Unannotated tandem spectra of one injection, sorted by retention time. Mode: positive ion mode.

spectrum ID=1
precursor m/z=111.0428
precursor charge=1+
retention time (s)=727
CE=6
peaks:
102.0529 2%, 103.0183 1%, 104.0302 1%, 104.9976 1%, 107.0835 1%, 108.0425 1%, 108.0810 3%, 109.0497 1%
109.0740 1%, 109.1003 1%, 111.0425 100%

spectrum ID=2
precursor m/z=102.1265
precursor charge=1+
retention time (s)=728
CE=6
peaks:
100.0215 1%, 100.0387 4%, 100.0819 8%, 100.1095 2%, 102.1264 100%

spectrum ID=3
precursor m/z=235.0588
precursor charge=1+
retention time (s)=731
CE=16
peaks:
100.0740 8%, 101.0572 8%, 102.0915 22%, 104.9973 14%, 112.0738 11%, 116.9975 10%, 118.9189 7%, 119.0109 9%
124.0865 10%, 128.0699 9%, 129.0976 8%, 130.0476 10%, 131.1158 14%, 133.0803 9%, 135.0766 10%, 140.0311 11%
141.9647 7%, 142.0834 14%, 143.0563 12%, 143.1167 12%, 149.0643 9%, 152.0700 7%, 159.0456 20%, 174.0888 12%
175.1125 9%, 177.0570 8%, 178.9935 9%, 180.0625 12%, 188.1242 9%, 195.0558 7%, 217.0500 8%, 219.0447 8%
229.0942 8%, 232.0727 12%, 233.1633 8%, 235.0587 100%

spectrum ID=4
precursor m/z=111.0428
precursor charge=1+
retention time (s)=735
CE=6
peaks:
100.0740 2%, 100.0848 2%, 102.0533 7%, 105.0713 1%, 107.0619 1%, 108.0663 3%, 108.0771 3%, 109.0276 2%
109.0712 1%, 109.0970 1%, 111.0425 100%

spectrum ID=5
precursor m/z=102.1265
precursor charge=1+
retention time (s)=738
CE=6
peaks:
100.0198 2%, 100.0364 2%, 100.0810 3%, 100.1112 2%, 102.1264 100%

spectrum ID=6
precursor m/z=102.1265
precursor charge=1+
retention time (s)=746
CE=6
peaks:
100.0180 1%, 100.0354 1%, 100.0788 4%, 102.1263 100%

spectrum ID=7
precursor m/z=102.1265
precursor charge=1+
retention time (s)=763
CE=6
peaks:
100.0180 1%, 100.0785 5%, 100.1107 4%, 102.1263 100%

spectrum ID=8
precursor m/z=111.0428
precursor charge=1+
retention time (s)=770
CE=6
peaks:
100.0210 1%, 100.0946 1%, 102.0523 2%, 102.0905 1%, 103.0181 1%, 108.0421 2%, 108.0775 1%, 109.0467 3%
109.0723 1%, 111.0425 100%

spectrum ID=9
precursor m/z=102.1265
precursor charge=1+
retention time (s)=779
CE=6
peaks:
100.0215 2%, 100.0743 3%, 100.1090 4%, 102.1264 100%

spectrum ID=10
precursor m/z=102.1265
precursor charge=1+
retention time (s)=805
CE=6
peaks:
100.0181 2%, 100.0362 2%, 100.0744 10%, 100.1112 3%, 102.1263 100%

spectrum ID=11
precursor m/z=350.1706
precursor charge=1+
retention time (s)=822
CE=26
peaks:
100.0737 4%, 111.0893 3%, 112.0977 42%, 113.1041 9%, 115.0859 3%, 121.0301 4%, 127.0841 3%, 135.0088 7%
136.9291 3%, 141.1003 4%, 141.1361 4%, 143.0794 10%, 152.0358 3%, 164.0353 7%, 170.1267 4%, 192.0536 9%
196.0612 12%, 202.0879 5%, 214.1516 5%, 221.0929 31%, 222.0954 4%, 234.9048 3%, 236.0798 3%, 238.1071 6%
239.1033 21%, 240.1069 4%, 265.1186 11%, 266.1044 9%, 279.1335 9%, 308.1596 3%, 316.1663 5%, 336.1523 3%
346.1770 4%, 347.0910 100%, 348.0927 13%, 350.1699 25%

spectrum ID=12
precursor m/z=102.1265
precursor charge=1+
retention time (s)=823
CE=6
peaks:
100.0215 1%, 100.0399 1%, 100.0764 8%, 100.1114 1%, 102.1265 100%

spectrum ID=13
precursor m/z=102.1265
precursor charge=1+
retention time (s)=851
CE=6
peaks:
100.0389 1%, 100.0788 4%, 100.1114 5%, 102.1261 100%

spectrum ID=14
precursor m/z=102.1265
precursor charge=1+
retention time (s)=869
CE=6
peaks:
100.0180 1%, 100.0357 1%, 100.0824 7%, 100.1121 2%, 102.1265 100%

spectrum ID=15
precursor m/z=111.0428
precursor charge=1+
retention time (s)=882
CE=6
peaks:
102.0357 2%, 102.0518 2%, 103.0538 1%, 108.0801 2%, 109.0494 2%, 109.0742 2%, 111.0425 100%

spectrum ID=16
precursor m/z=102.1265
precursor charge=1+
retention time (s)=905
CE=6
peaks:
100.0389 1%, 100.0809 5%, 100.1091 2%, 102.1262 100%

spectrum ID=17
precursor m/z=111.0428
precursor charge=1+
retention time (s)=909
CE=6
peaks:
100.0836 1%, 101.0026 1%, 102.0524 4%, 107.0619 1%, 108.0552 3%, 109.0070 1%, 109.0511 1%, 109.0988 1%
111.0424 100%

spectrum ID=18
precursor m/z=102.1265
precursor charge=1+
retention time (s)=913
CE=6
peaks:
100.0188 3%, 100.0319 1%, 100.0776 8%, 100.1095 4%, 102.1263 100%

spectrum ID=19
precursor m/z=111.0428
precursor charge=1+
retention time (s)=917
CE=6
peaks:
102.0518 1%, 104.0457 1%, 104.0671 1%, 105.0301 1%, 107.0691 1%, 108.0774 2%, 109.0502 2%, 109.0749 2%
111.0425 100%

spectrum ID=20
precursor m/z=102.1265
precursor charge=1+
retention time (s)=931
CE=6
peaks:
100.0199 3%, 100.0361 2%, 100.0819 11%, 100.1125 2%, 102.1262 100%

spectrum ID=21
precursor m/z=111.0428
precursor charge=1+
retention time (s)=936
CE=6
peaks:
100.1086 1%, 102.0350 2%, 102.0523 1%, 103.9535 1%, 105.0901 2%, 108.0407 1%, 108.0669 2%, 108.0776 1%
109.0494 1%, 109.0787 1%, 111.0425 100%

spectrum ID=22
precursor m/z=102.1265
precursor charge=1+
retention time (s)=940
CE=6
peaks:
100.0385 2%, 100.0818 3%, 100.1100 3%, 102.1263 100%

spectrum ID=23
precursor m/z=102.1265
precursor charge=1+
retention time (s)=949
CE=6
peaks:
100.0183 2%, 100.0354 1%, 100.0458 1%, 100.0741 6%, 100.1116 6%, 102.1265 100%

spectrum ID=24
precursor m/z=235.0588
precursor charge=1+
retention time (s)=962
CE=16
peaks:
102.0519 7%, 102.0893 16%, 103.0218 23%, 104.9966 12%, 108.0414 15%, 111.0894 13%, 114.0144 13%, 115.0841 8%
116.0501 12%, 119.0328 8%, 124.0851 9%, 127.0222 8%, 128.9825 10%, 129.9889 9%, 130.0818 12%, 131.0633 10%
135.0094 15%, 136.0136 8%, 136.0369 13%, 140.9384 11%, 142.0824 17%, 142.9443 9%, 143.0780 10%, 158.0632 10%
158.9487 18%, 159.0457 39%, 194.0834 11%, 202.0880 7%, 204.1023 17%, 209.0720 15%, 218.9126 8%, 226.0968 8%
230.1351 13%, 230.2460 14%, 232.1253 8%, 235.0585 100%

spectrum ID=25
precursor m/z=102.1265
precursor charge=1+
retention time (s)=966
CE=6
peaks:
100.0478 1%, 100.0806 10%, 100.1107 1%, 102.1263 100%

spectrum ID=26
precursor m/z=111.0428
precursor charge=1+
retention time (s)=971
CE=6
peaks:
100.0737 1%, 102.0555 1%, 102.0905 1%, 104.0690 2%, 105.0306 1%, 108.0407 1%, 108.0805 1%, 109.0494 1%
109.0729 1%, 111.0425 100%

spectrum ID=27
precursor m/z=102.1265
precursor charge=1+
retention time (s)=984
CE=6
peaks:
100.0406 2%, 100.0759 8%, 100.1116 3%, 102.1263 100%

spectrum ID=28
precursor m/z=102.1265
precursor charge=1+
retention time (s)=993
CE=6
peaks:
100.0812 7%, 100.1099 6%, 102.1266 100%

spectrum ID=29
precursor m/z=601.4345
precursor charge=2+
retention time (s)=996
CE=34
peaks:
102.0664 7%, 116.1052 5%, 117.0892 4%, 124.0791 4%, 133.0628 3%, 133.0845 40%, 174.0894 29%, 175.0916 3%
177.1093 6%, 192.0997 3%, 195.0627 75%, 196.0650 7%, 224.1251 4%, 227.1144 3%, 236.1245 9%, 265.1300 5%
309.2758 9%, 363.1660 6%, 365.1820 7%, 381.1769 5%, 393.1768 9%, 394.1809 3%, 395.1926 89%, 396.1954 19%
397.2076 27%, 398.2106 8%, 448.1911 9%, 591.2266 3%, 593.2432 6%, 605.2429 13%, 606.2468 7%, 607.2592 100%
608.2620 32%, 609.2733 23%, 609.3732 3%, 610.2751 6%

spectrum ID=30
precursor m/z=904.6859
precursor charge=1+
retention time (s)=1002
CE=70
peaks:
107.0475 57%, 109.1003 61%, 113.0215 35%, 113.1055 35%, 121.0979 42%, 126.1233 53%, 131.0675 52%, 131.0829 32%
133.0833 34%, 134.0666 33%, 135.0783 82%, 141.0889 56%, 142.9468 100%, 156.0726 35%, 159.0780 40%, 161.1293 50%
163.1077 63%, 164.9288 41%, 175.1075 58%, 187.1110 34%, 202.0138 32%, 231.1129 32%, 233.0657 42%, 250.1183 44%
258.9036 34%, 307.1323 36%, 321.1057 34%, 351.1548 31%, 372.0184 36%, 396.7823 51%, 402.7823 35%, 496.7841 38%
500.8836 35%, 666.4494 33%, 771.8007 33%, 812.3204 41%

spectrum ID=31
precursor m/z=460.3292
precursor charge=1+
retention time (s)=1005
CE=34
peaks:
105.0679 6%, 115.0862 6%, 119.0860 9%, 121.0629 19%, 122.0704 13%, 126.0762 6%, 142.9453 6%, 143.0808 5%
149.0213 100%, 149.1279 6%, 150.0254 9%, 159.0770 5%, 161.0943 27%, 172.0834 5%, 173.0926 11%, 175.1082 15%
177.1245 72%, 178.1286 6%, 185.0954 6%, 186.1197 5%, 190.1325 19%, 201.1248 21%, 213.1244 21%, 215.1398 5%
227.1398 25%, 229.1568 36%, 238.1074 7%, 241.1569 11%, 242.1643 6%, 255.1723 18%, 269.1891 6%, 273.0042 5%
281.1858 9%, 389.2430 10%, 445.3065 14%, 447.3110 5%

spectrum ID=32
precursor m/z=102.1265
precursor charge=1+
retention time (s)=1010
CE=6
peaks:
100.0255 1%, 100.0828 1%, 100.1112 2%, 102.1264 100%

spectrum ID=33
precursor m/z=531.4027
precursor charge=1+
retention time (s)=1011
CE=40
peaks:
104.9997 5%, 127.1099 2%, 281.2915 12%, 282.2762 100%, 283.2795 20%

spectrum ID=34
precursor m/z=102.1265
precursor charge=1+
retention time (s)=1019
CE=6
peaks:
100.0751 6%, 100.1086 2%, 102.1264 100%

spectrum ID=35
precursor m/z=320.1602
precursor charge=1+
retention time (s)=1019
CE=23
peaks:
100.0740 18%, 102.0529 4%, 114.0890 7%, 116.0683 6%, 120.9634 4%, 125.0926 33%, 126.1001 8%, 127.0853 11%
127.1106 5%, 128.0682 7%, 135.0089 11%, 136.0859 4%, 136.9290 5%, 138.1011 11%, 140.1149 4%, 141.1007 4%
142.9469 5%, 143.0806 7%, 145.0985 7%, 159.0448 6%, 164.9282 4%, 179.0836 77%, 180.0876 7%, 202.0861 7%
223.9723 5%, 226.9499 4%, 238.1077 11%, 265.1177 4%, 279.1342 6%, 302.0383 12%, 302.1505 7%, 310.3063 5%
312.3220 5%, 312.3586 8%, 317.0613 9%, 320.1599 100%

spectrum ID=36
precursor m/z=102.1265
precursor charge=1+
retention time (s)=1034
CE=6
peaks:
100.0177 1%, 100.0359 2%, 100.0494 1%, 100.0812 2%, 100.1123 1%, 102.1264 100%

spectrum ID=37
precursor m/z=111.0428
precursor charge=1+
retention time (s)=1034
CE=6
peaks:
100.0737 1%, 102.0905 1%, 103.0531 1%, 104.0283 1%, 108.0154 1%, 108.0411 1%, 108.0627 1%, 108.0821 2%
109.0729 4%, 111.0420 100%

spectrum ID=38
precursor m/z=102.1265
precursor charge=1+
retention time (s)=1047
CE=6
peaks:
100.0201 1%, 100.0460 1%, 100.0754 2%, 102.1264 100%

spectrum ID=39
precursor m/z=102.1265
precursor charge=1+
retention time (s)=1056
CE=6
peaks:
100.0809 1%, 100.1086 1%, 102.1263 100%

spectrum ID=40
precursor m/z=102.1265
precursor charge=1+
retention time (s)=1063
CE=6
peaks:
100.0739 3%, 100.1095 1%, 102.1264 100%

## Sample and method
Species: Homo sapiens
Mass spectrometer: Agilent 6550 QTOF
This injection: material: follicular fluid; method: HILIC positive mode; sample source: Follicular fluid; fertility status: Control
Title: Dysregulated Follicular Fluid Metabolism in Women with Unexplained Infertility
